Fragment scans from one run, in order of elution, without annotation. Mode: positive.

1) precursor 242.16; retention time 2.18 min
83.9448 27
84.9154 17
98.0796 5
127.1023 5
128.0152 21
128.9173 23
144.0359 14
144.9503 9
148.0909 3
152.1112 4
159.0179 4
166.0608 5
168.0489 9
169.0745 5
181.1862 8
182.0758 33
184.0448 3
196.0225 75
197.0456 100
198.0047 7
200.1371 4
206.2022 11
210.1136 3
211.1462 4
213.1058 8
214.2023 15
224.0894 87
225.0787 13

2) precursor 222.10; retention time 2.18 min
87.9547 17
97.9620 9
102.0073 5
115.9715 21
129.9450 34
138.0433 3
144.0347 8
147.0212 3
147.9806 78
158.0699 5
160.1311 2
162.0528 7
176.1233 6
178.0571 5
179.9503 8
193.9930 3
203.1072 7
204.0027 100
204.9908 9
207.1070 5
213.1080 5

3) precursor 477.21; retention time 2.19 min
164.8549 2
230.9974 5
249.0737 3
286.9668 2
295.2218 3
313.0128 7
328.9304 2
339.0906 8
357.1430 3
375.3499 3
393.1970 12
400.9860 3
411.0764 3
415.1637 3
415.9755 3
431.1127 4
432.2184 6
433.1544 2
434.0897 2
441.1748 6
442.2591 2
458.3289 12
459.1509 100
460.1522 14
467.7159 3
468.5490 6

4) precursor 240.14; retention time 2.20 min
83.9199 39
84.8730 25
97.9898 2
109.9037 2
125.9576 4
127.8923 3
142.0485 2
149.9291 23
162.0984 3
166.0544 9
168.1700 2
180.1637 8
180.9847 5
186.1534 2
191.9689 2
194.0388 18
195.0181 9
196.0259 23
197.9760 3
204.0893 5
205.2233 2
208.1306 3
208.7777 3
212.0735 4
217.7614 3
222.0785 100
223.0252 13
231.0783 3

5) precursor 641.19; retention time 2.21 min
297.9666 4
354.9619 44
446.2163 4
463.1816 4
469.1194 6
480.0938 7
496.3039 6
498.0713 100
503.1917 6
537.2581 6
552.1010 3
569.4659 3
577.8171 6
579.0637 3
580.1964 6
581.3285 4
593.8579 7
596.2573 7
597.1046 19
604.7278 8
605.9702 5
619.0153 5
622.0673 20
622.6556 12
623.1985 62
624.1760 29
631.5182 8
632.0991 6

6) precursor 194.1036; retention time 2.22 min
137.0251 4
137.9952 71
152.0543 5
162.0068 33
163.0421 19
176.0509 3
176.9844 10
179.0402 100

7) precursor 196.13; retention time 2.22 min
58.0403 13
83.8922 6
97.9779 12
107.0078 6
119.0738 7
122.0681 9
136.0416 7
138.0648 13
138.9787 22
140.0118 18
147.0643 6
150.1073 27
150.9736 7
152.1350 14
152.9992 11
154.0835 16
155.0829 7
161.0639 6
163.0186 12
164.0303 19
164.9831 7
166.1167 6
168.1283 16
177.9996 100
179.0148 15
180.0191 39
180.9842 46
187.1385 8

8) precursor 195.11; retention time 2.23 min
137.1279 3
138.1586 64
152.1608 6
153.1618 3
162.1916 30
163.1472 16
177.2010 8
179.2026 100

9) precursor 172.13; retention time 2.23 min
69.9197 3
84.8789 2
85.9816 2
88.9696 9
89.9876 8
94.9870 3
96.0320 13
97.0791 2
98.0226 2
99.9177 2
111.9158 15
112.9480 16
113.9356 100
115.9117 22
125.9412 26
126.9198 4
127.9751 5
130.0350 46
130.9325 8
136.1483 3
137.1400 2
140.1032 2
144.1321 10
148.8353 5
154.0224 51
154.9341 22
162.8806 17

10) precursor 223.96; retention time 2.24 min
128.0833 15
130.1297 12
138.0303 6
147.0184 7
148.0028 8
148.9952 10
150.0177 9
160.0778 7
161.0471 9
162.1207 7
162.9312 14
164.1038 13
164.9440 11
166.0406 8
177.0818 13
178.0963 38
179.1202 13
180.0878 15
182.0511 9
194.0671 92
195.0250 8
196.1161 10
200.9530 6
205.0717 67
206.0311 100
206.9921 12
213.9909 11
214.8496 15

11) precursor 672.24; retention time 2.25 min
299.1913 3
333.7392 3
363.2478 2
505.4891 2
518.7794 3
539.2539 3
552.1507 13
566.1025 100
566.8755 3
567.4396 4
572.1543 2
577.2840 3
578.7307 4
592.2934 4
595.1757 3
599.9830 3
610.2451 4
627.3613 4
628.1548 10
631.7138 2
635.1120 3
636.1910 5
642.3608 5
653.1526 10
654.1589 51
655.1942 18
657.2369 3
663.0087 3

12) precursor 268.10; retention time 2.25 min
135.9572 97
151.9840 3
164.0400 3
165.9704 3
168.0545 3
178.0339 3
181.9350 3
190.1725 2
192.0778 3
194.1161 3
195.1462 3
196.1667 3
204.1165 5
206.1855 5
208.0997 20
209.0795 4
210.0896 3
222.0116 13
223.0323 4
224.2000 10
226.0601 2
232.0383 8
232.9652 2
238.1902 3
240.0908 4
250.0897 100
251.0538 18
259.0723 12

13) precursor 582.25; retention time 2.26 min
293.1278 3
377.1172 4
420.3423 3
450.3177 4
460.1796 3
493.1061 5
494.2084 4
511.3552 4
520.1190 12
521.3004 6
522.1029 6
523.3104 3
528.2070 3
529.2960 6
536.2314 3
537.1276 9
538.2028 12
546.0704 17
550.7684 4
552.1104 4
554.4832 3
560.3837 5
563.4903 9
564.1910 100
565.1204 39
566.1365 4
572.7131 3
573.3898 6

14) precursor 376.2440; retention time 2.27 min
115.9521 15
157.9894 14
169.1031 3
169.9561 14
174.9991 3
183.9772 3
187.0684 100
197.1747 3
202.0260 7
229.1217 2
246.1452 42
271.0736 2
299.1840 57
317.1749 2
330.1994 3
332.1727 4
340.1967 3
357.1370 3
358.1406 36
359.1588 10
366.8624 3

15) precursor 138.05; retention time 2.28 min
57.9416 38
58.9835 4
82.0194 5
94.9857 8
96.0354 38
97.0738 11
108.1240 6
109.9115 32
111.0034 15
115.9768 5
119.9624 70
121.0040 18
128.9228 100
130.0222 6

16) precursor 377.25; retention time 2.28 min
115.9389 15
157.9254 14
159.0413 2
169.0150 3
169.9592 11
175.2256 2
184.1722 3
187.0710 100
188.0743 14
202.0679 7
229.1078 2
246.1549 40
247.1275 7
299.1628 48
300.1674 8
317.0706 3
318.0652 2
331.2264 3
332.1080 4
333.2011 4
341.0587 3
358.1640 16
359.0828 26
360.1098 12

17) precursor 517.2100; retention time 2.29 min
343.2253 3
353.0959 4
361.1234 2
369.0691 5
379.2009 2
388.1201 2
415.1223 4
433.1654 5
438.1142 3
451.1493 8
455.2239 3
463.1562 3
471.1338 16
472.2350 2
473.1509 11
481.0652 5
494.7989 3
499.1249 100
500.0716 18
508.5347 4

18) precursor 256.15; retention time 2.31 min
140.0469 2
141.9867 24
148.1281 2
150.0137 2
154.1062 2
156.1461 3
166.0514 2
167.1936 2
169.9727 3
172.0002 3
179.9680 2
181.9892 5
192.1120 3
194.1011 11
195.0735 62
196.0305 90
197.0609 25
198.0050 2
210.1046 10
212.1041 11
213.1908 4
214.0377 3
220.1343 6
221.0635 5
228.1510 2
237.0747 13
238.0979 100
239.0081 22

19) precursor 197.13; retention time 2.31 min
83.9510 4
95.0123 4
111.0006 4
120.9533 4
124.0284 5
124.8552 7
127.0507 6
135.1073 7
135.9925 10
137.1579 10
138.0326 7
139.0679 7
141.0735 11
150.1364 9
151.0118 21
152.1138 14
153.0558 11
154.0567 10
154.9971 15
156.0517 4
160.9274 10
165.1276 4
165.9357 5
167.9540 5
169.0679 16
178.0301 8
179.0438 100
180.0262 21

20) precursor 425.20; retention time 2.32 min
124.1342 6
229.1503 68
284.0442 3
302.1209 4
319.1683 40
320.1422 13
328.2709 3
337.2491 3
340.2183 3
345.3362 4
353.1361 3
354.0469 2
362.3504 2
363.2305 7
364.2041 5
365.0491 3
366.0822 7
379.1190 13
380.2899 7
381.0588 14
382.1793 4
389.1717 10
390.1678 4
397.0685 3
403.3303 3
407.0936 100
408.1502 42
415.8913 4

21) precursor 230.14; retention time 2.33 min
84.0112 2
144.0227 2
166.0545 3
170.0694 100
184.1276 4
186.1240 7
194.0252 3
201.9742 2
212.0275 35
213.1563 4
215.0254 2

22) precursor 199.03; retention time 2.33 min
68.9049 24
72.0207 10
78.9269 13
80.9834 25
83.0433 43
83.9165 16
85.9380 13
92.9672 25
94.9206 25
96.9988 42
98.0598 11
100.0077 17
106.9120 36
110.9813 17
114.0057 11
121.0315 28
124.9616 8
128.0721 17
137.1369 10
138.1093 12
138.9848 13
153.0713 16
157.8957 45
163.0401 21
180.0404 31
181.0783 100
182.0399 21
189.8334 18

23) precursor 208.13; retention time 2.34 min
108.0285 3
123.9477 5
131.1000 3
134.1028 6
136.1297 4
146.0991 6
147.0695 4
148.1479 18
149.0517 4
152.1339 5
162.1144 21
162.9629 5
164.0483 25
165.0013 5
166.0868 16
167.0979 9
171.9853 8
172.8579 3
176.0220 4
177.1528 4
178.1362 4
178.9626 6
179.9876 15
184.8414 6
185.9562 4
190.0585 100
191.0948 14
193.1087 5

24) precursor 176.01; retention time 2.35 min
88.0490 4
98.0923 6
102.0200 8
109.8707 7
113.9200 5
115.0468 10
117.0308 9
117.9811 8
119.9982 13
126.0994 5
130.0269 25
131.0564 10
132.9097 15
134.1040 17
134.9045 4
137.1252 8
140.0096 8
145.9763 8
147.9701 18
151.1509 4
155.0532 8
157.0431 37
157.9498 100
159.1476 45
161.0962 7
162.0706 8
166.0815 4
166.8876 15

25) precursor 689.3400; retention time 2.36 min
360.2245 5
366.2670 4
400.9063 8
438.1114 5
461.2235 6
488.3149 7
515.2101 5
556.4079 7
557.3930 5
558.4269 4
575.3223 10
586.0327 10
606.8935 5
609.1379 14
625.1627 6
626.3791 7
627.1827 13
629.2369 12
635.2981 5
645.2034 29
646.2594 7
653.2179 17
654.2110 17
666.6868 19
670.3157 22
671.1510 100
672.0575 37
680.0812 18

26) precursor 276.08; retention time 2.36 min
142.0106 4
159.9721 2
180.1255 3
190.0222 4
198.0174 6
199.1087 3
199.9878 4
202.1355 3
206.0523 3
214.1004 3
215.1006 2
216.0498 100
217.0495 9
229.2132 4
230.1407 12
231.0263 4
232.0264 11
233.1687 3
234.1671 4
240.0636 9
244.1340 7
245.0432 3
248.0125 6
257.1975 11
258.0610 53
259.0894 11
261.1426 3
267.2066 2

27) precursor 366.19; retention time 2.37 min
174.1683 3
176.1402 4
276.0931 6
284.0742 3
287.1378 3
292.9559 3
294.0363 3
302.1082 4
303.0939 4
304.0464 13
305.3584 3
306.1080 7
307.0996 8
308.0028 12
320.1627 14
321.1871 13
322.0993 22
323.1722 4
330.1094 11
331.0114 7
334.1346 3
335.8916 2
338.1153 5
347.0811 14
348.0887 100
349.0915 41
350.0865 4
357.3634 8

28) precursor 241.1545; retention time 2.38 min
83.9593 17
98.0484 3
125.9614 2
127.9716 28
143.9809 17
148.1751 3
149.0722 4
168.0533 2
181.0634 2
195.0065 4
196.0574 100
196.9995 5
205.0764 3
208.0978 4
209.1382 4
213.1323 6
223.0886 28
224.0626 4

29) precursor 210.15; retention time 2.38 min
83.9930 5
97.9363 6
110.0293 3
111.8878 3
123.1587 2
124.0444 3
140.0292 2
149.9785 17
150.9574 3
152.0448 4
154.0581 3
164.0540 10
164.9503 3
166.0707 10
167.0797 4
168.0259 7
169.0120 2
174.1852 3
182.0651 13
192.0381 100
192.9913 14
195.1431 2
200.8281 12

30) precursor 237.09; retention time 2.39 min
136.9446 3
145.9656 100
165.0172 9
175.1545 3
177.0091 9
178.1392 4
179.0914 4
180.0866 2
191.0204 19
192.0352 5
193.0168 9
195.0017 2
207.1904 3
209.1070 14
218.1779 3
219.0786 90
220.0657 13
227.8814 3
228.7622 3

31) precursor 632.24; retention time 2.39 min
275.8612 3
279.9386 7
360.2021 3
404.9901 3
452.1701 3
458.1215 6
500.1641 3
513.9321 3
514.7371 4
531.3388 4
550.1011 5
552.1458 7
559.7554 4
566.9172 4
570.2268 9
575.2042 3
577.9284 10
586.1025 5
588.3372 17
589.0489 9
596.2000 12
597.0215 6
601.0829 8
609.7400 4
614.1660 100
615.1852 18
622.6506 16
623.8365 8

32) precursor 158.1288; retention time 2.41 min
97.9914 100
98.9596 65
101.9750 5
115.9291 12
116.8836 7
140.0570 58
140.9088 16

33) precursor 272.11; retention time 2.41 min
123.0489 3
154.1080 3
156.0950 2
169.0048 69
181.1583 2
184.1281 2
186.0176 4
210.1238 5
211.1586 2
212.0455 7
213.0688 23
226.0046 15
227.1015 2
228.0545 100
230.0472 68
236.1100 6
244.0524 3
253.1717 7
254.0906 96
255.1067 9
262.8060 5

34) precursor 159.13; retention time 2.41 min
60.9229 2
96.8783 4
97.9898 29
98.9224 100
99.9337 48
112.9386 3
113.8817 3
115.9451 4
116.9659 12
117.8763 3
126.9666 4
130.9724 3
135.9426 4
140.0262 3
140.9927 77
142.0378 17

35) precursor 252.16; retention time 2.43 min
135.8531 4
148.0894 6
150.0878 4
151.9661 4
162.0207 7
166.0346 8
175.0193 5
176.0894 5
176.9771 7
177.9492 4
179.0226 4
180.0531 4
188.0066 8
190.1766 5
191.1108 4
192.1867 19
193.1369 7
194.0838 5
206.0205 19
207.0210 7
208.0713 17
209.0215 6
216.0139 6
219.9608 6
224.0120 10
233.2108 5
234.0570 100
235.1874 26

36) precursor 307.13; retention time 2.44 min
168.0603 5
177.1138 7
178.1892 8
190.0176 4
203.1849 12
218.2198 5
219.1100 5
230.1273 4
243.0641 4
244.0656 8
245.1227 11
245.9795 6
247.0163 11
248.0564 8
260.1415 5
261.1003 15
262.0609 14
263.1304 25
264.1044 8
271.0902 13
272.1186 6
277.2424 10
278.1969 6
279.1184 9
288.1159 23
289.0551 100
290.1344 38
297.7132 7

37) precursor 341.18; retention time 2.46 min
213.0937 100
225.9342 8
279.0152 3
280.0949 3
281.0188 2
282.1326 2
295.0363 7
296.3012 2
297.1668 4
305.1461 4
306.2182 2
322.2238 3
323.0475 46
324.1130 11

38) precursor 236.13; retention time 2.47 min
134.0495 2
136.0949 2
138.1406 3
148.1324 2
149.9701 4
152.0137 4
160.0044 3
163.1256 5
164.0773 4
172.0549 3
174.0938 5
174.9117 2
176.0200 27
177.0524 19
177.9025 5
180.0500 3
184.9552 3
190.0300 14
191.1717 3
192.0532 16
192.9948 3
193.9910 7
200.0292 8
204.1271 4
207.9822 10
218.0750 100
219.0848 14
221.0834 4

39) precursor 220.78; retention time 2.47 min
102.0435 14
114.0383 8
144.0268 13
145.9893 21
152.0248 7
159.0299 10
160.1215 15
160.9976 14
162.1426 14
163.0145 14
164.0296 9
174.1644 32
175.0546 22
176.0558 22
177.0793 19
178.0339 25
178.9632 13
183.9982 7
187.0595 8
188.0211 72
189.0122 16
192.0838 27
193.0506 25
202.0387 87
203.0980 100
204.0521 22
211.0715 14
212.1764 7

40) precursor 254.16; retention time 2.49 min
87.8686 31
101.9966 20
114.0105 6
116.0677 5
129.9870 17
148.0174 24
158.0809 5
162.0452 25
164.1128 5
166.1156 6
170.0731 9
178.0303 5
179.9764 25
192.1247 7
194.1305 47
195.0254 51
196.1547 4
208.1540 17
209.1356 7
210.1372 11
212.1764 6
218.0736 5
220.0572 5
226.0588 10
235.0801 6
236.0465 100
236.9935 35
244.8026 7

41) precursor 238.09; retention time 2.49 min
145.9998 3
146.9316 6
152.0775 2
176.0554 18
178.0913 4
179.0957 5
180.0546 7
187.0369 7
192.1150 6
194.0729 3
202.0384 2
219.1195 2
220.0491 100
221.0267 3
238.0867 23

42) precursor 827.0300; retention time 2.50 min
312.1758 7
421.1145 13
497.0564 10
503.1363 7
505.1683 7
518.0551 12
556.1238 9
591.8995 15
639.2001 13
643.3276 7
649.8374 7
661.3223 8
681.3961 7
704.6708 7
730.4650 8
745.4758 8
748.0073 7
765.4523 15
767.3084 7
768.8380 8
780.0363 21
782.1826 19
783.0014 16
787.9661 10
790.3163 9
808.2150 100
809.1403 99
810.0213 13

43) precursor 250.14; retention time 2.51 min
146.0619 2
152.1262 3
156.1165 3
164.1331 3
174.0927 12
175.1292 2
175.9387 4
178.1088 4
186.0331 2
188.1418 3
189.0523 8
189.9962 9
191.0403 7
192.0373 3
203.0030 4
203.9922 17
204.9251 5
206.0788 15
207.1209 2
208.1958 3
214.1028 6
215.1778 2
220.0742 5
222.1501 6
230.9995 3
232.0907 100
233.0684 14
240.8429 6

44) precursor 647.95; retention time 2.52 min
354.2135 5
419.7117 4
431.0676 5
449.2594 6
475.9980 4
481.9082 5
514.3514 19
553.5417 4
562.0571 4
568.2508 5
584.2875 5
584.8303 5
585.3428 4
586.2208 18
587.9653 10
589.4441 5
600.0590 6
603.1735 19
604.1769 22
611.2093 21
612.1461 25
613.0058 5
625.4891 12
629.1025 86
630.1343 100
631.1870 11
638.6041 9
639.3558 5

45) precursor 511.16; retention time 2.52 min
349.1025 3
405.1409 4
420.7055 4
422.1791 3
422.9000 4
425.0440 3
432.2254 3
433.2122 3
438.1961 3
439.2065 3
447.2815 3
448.2570 4
449.1806 11
451.2809 5
458.8527 4
465.0851 11
465.9637 6
467.1701 20
468.1884 3
474.5467 6
475.1677 13
476.2243 8
481.3584 3
489.1220 3
492.2299 13
493.1449 100
494.0925 29
502.0767 5

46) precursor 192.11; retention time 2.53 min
60.0187 3
98.0153 2
115.9461 4
118.9463 31
124.1137 2
132.0773 2
132.9095 100
134.0853 3
135.9875 6
145.8791 11
147.1332 6
147.9770 3
149.0629 3
149.9978 7
150.8605 2
163.1866 2
164.1204 23
168.8705 3
174.0648 35
175.0129 10
182.9639 4

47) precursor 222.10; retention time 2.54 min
72.9752 3
87.9390 22
98.0562 6
101.9968 7
116.0313 13
130.0184 24
132.1384 3
138.0726 4
144.0780 3
146.0862 6
146.9029 4
148.0458 85
156.1224 5
158.0760 6
160.0507 4
162.0122 6
164.1052 5
175.0588 4
176.0469 8
177.0783 3
178.1562 7
179.1527 5
180.0517 14
194.0979 6
203.1000 6
204.0320 100
205.0139 7
207.1081 6

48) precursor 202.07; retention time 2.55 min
110.9526 3
112.0354 3
125.9194 3
129.8810 3
142.0034 12
143.0321 7
144.0896 2
154.1153 2
154.9808 9
156.0147 12
157.0677 2
157.9835 3
159.9041 2
160.9563 2
168.0071 9
169.0248 13
169.9924 3
174.0003 5
179.1001 2
184.0678 21
185.0351 5
186.0268 53
186.9907 100

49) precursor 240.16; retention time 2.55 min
75.9387 3
96.0480 3
109.9864 2
140.0108 4
148.0100 9
149.9841 42
152.0162 3
154.0424 3
161.9783 6
165.9726 20
176.1004 3
178.0105 5
180.0495 22
181.0753 7
182.0378 57
187.1918 2
193.0889 3
194.0263 14
195.0789 7
196.0405 12
198.1320 4
204.1721 9
208.0544 13
209.8779 6
212.0443 6
222.0936 100
223.1302 15
232.0887 2

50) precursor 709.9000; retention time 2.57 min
356.2357 7
364.8217 8
438.3271 6
464.1710 7
547.4575 6
577.3112 8
580.3752 8
591.3181 8
593.1277 5
601.8452 7
611.9147 5
629.3328 14
630.3785 7
634.4108 7
646.7867 9
647.6758 12
652.2842 8
657.1310 6
665.3297 27
666.3001 21
673.2971 13
674.1789 23
683.1404 9
691.1396 96
692.0192 100
693.3371 14
700.1597 12
700.8506 15

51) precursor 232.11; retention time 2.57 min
90.9005 3
92.9584 2
109.9796 15
118.9990 5
124.0541 10
140.0448 3
145.9754 3
146.9503 7
152.0967 8
168.0273 12
172.0778 4
172.9951 5
174.1324 3
176.1956 4
178.1774 6
181.0207 2
185.9569 22
189.1443 3
189.9446 7
196.0808 100
199.9332 6
204.0184 16
209.8134 2
214.0883 39
215.0913 5
222.9239 5

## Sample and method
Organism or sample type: Spheciospongia vesparium
Instrument: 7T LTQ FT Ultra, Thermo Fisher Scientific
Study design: Dissolved organic matter in reef seawater was profiled to test how sponge metabolism changes its composition. Seawater entering (inhalant) and exiting (exhalent) two Caribbean sponge species was compared with off reef seawater.
Setting: near-shore hard bottom reef
Method: reverse phase LC, positive ESI, FT-ICR
Treatment: exhalent seawater
Material: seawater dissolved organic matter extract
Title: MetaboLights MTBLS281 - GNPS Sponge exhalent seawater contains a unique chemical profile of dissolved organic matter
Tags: Coral reef sea water
Accession: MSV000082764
